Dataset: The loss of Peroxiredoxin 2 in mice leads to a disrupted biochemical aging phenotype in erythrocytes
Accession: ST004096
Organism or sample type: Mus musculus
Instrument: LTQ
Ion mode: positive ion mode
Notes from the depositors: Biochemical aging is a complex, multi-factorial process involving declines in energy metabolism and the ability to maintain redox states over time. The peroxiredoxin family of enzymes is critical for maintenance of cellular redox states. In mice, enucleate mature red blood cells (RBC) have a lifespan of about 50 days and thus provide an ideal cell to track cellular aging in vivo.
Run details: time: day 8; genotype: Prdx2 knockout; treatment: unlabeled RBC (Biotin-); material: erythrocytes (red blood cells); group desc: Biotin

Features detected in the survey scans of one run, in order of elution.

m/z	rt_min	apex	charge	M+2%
436.5	5.82	2.6e4	1	-
586.9	5.82	2.5e4	-	-
874.5	5.82	2.5e4	-	-
367.3	5.82	2.4e4	-	-
104.2	5.82	2.3e4	-	-
328.2	5.82	2.0e4	-	-
666.2	5.82	1.9e4	1	-
155.1	5.82	1.7e4	-	-
459.4	5.82	1.7e4	-	-
819.5	5.82	1.7e4	-	-
319.2	5.82	1.7e4	-	-
332.3	5.82	1.7e4	-	-
251.1	5.82	1.6e4	-	-
617.5	5.82	1.6e4	-	-
742.4	5.82	1.6e4	-	-
251.9	5.82	1.6e4	-	-
856.7	5.82	1.5e4	1	-
358.2	5.82	1.5e4	-	-
754.5	5.82	1.4e4	-	-
373.2	5.82	1.4e4	-	-
311.1	5.82	1.2e4	-	-
234.1	5.82	5.6e4	-	-
152.1	5.82	5.3e4	-	-
449.8	5.82	4.0e4	1	-
171.2	5.82	3.8e4	-	-
478.0	5.82	3.5e4	1	-
734.1	5.82	3.4e4	-	-
245.3	5.82	3.0e4	-	-
114.1	5.82	2.9e4	-	-
538.3	5.82	2.8e4	1	-
870.2	5.82	2.7e4	-	-
605.6	5.82	2.4e4	-	-
850.6	5.82	1.9e4	-	-
882.5	5.82	1.9e4	-	-
755.5	5.82	1.9e4	-	-
176.1	5.82	1.8e4	-	-
300.1	5.82	1.8e4	-	-
340.4	5.82	1.5e4	-	-
519.5	5.82	1.4e4	-	-
237.1	5.82	1.3e4	-	-
352.2	5.82	1.2e4	-	-
496.1	5.82	1.2e4	-	-
267.3	5.82	1.1e4	-	-
122.2	5.82	1.1e4	-	-
838.4	5.83	4.0e4	-	-
876.4	5.83	3.6e4	1	-
873.8	5.83	3.6e4	-	-
168.1	5.83	3.5e4	-	-
875.3	5.83	2.7e4	-	-
853.6	5.83	2.6e4	-	-
450.1	5.83	2.5e4	-	-
456.1	5.83	2.1e4	-	-
304.1	5.83	2.0e4	-	-
881.6	5.83	1.8e4	-	-
338.1	5.83	1.8e4	-	-
256.2	5.83	1.7e4	-	-
327.3	5.83	1.7e4	-	-
520.5	5.83	1.6e4	-	-
258.2	5.83	1.4e4	-	-
221.2	5.83	1.3e4	-	-
686.4	5.83	1.2e4	-	-
250.1	5.83	1.1e4	-	-
834.8	5.84	4.4e4	-	-
435.4	5.84	4.3e4	-	-
453.4	5.84	4.3e4	-	-
900.5	5.84	4.2e4	1	-
801.4	5.84	4.1e4	1	-
606.0	5.84	4.1e4	-	-
431.3	5.84	4.1e4	-	-
829.8	5.84	3.9e4	-	-
427.1	5.84	3.5e4	-	-
387.3	5.84	3.2e4	-	-
823.8	5.84	3.1e4	-	-
820.4	5.84	3.1e4	1	-
186.1	5.84	3.0e4	-	-
455.0	5.84	2.9e4	-	-
650.5	5.84	2.8e4	1	-
273.2	5.84	2.6e4	-	-
477.4	5.84	2.5e4	-	-
442.3	5.84	2.3e4	-	-
766.4	5.84	2.1e4	-	-
885.6	5.84	2.1e4	1	-
215.2	5.84	2.1e4	-	-
189.1	5.84	2.1e4	-	-
382.2	5.84	2.0e4	-	-
547.3	5.84	2.0e4	-	-
376.3	5.84	1.9e4	-	-
402.4	5.84	1.9e4	-	-
240.2	5.84	1.9e4	-	-
729.0	5.84	1.9e4	-	-
822.6	5.84	1.8e4	-	-
833.6	5.84	1.8e4	-	-
642.5	5.84	1.8e4	-	-
880.5	5.84	1.8e4	-	-
272.1	5.84	1.8e4	-	-
216.1	5.84	1.7e4	-	-
365.6	5.84	1.7e4	-	-
756.6	5.84	1.7e4	-	-
903.8	5.84	1.7e4	-	-
855.7	5.84	1.5e4	-	-
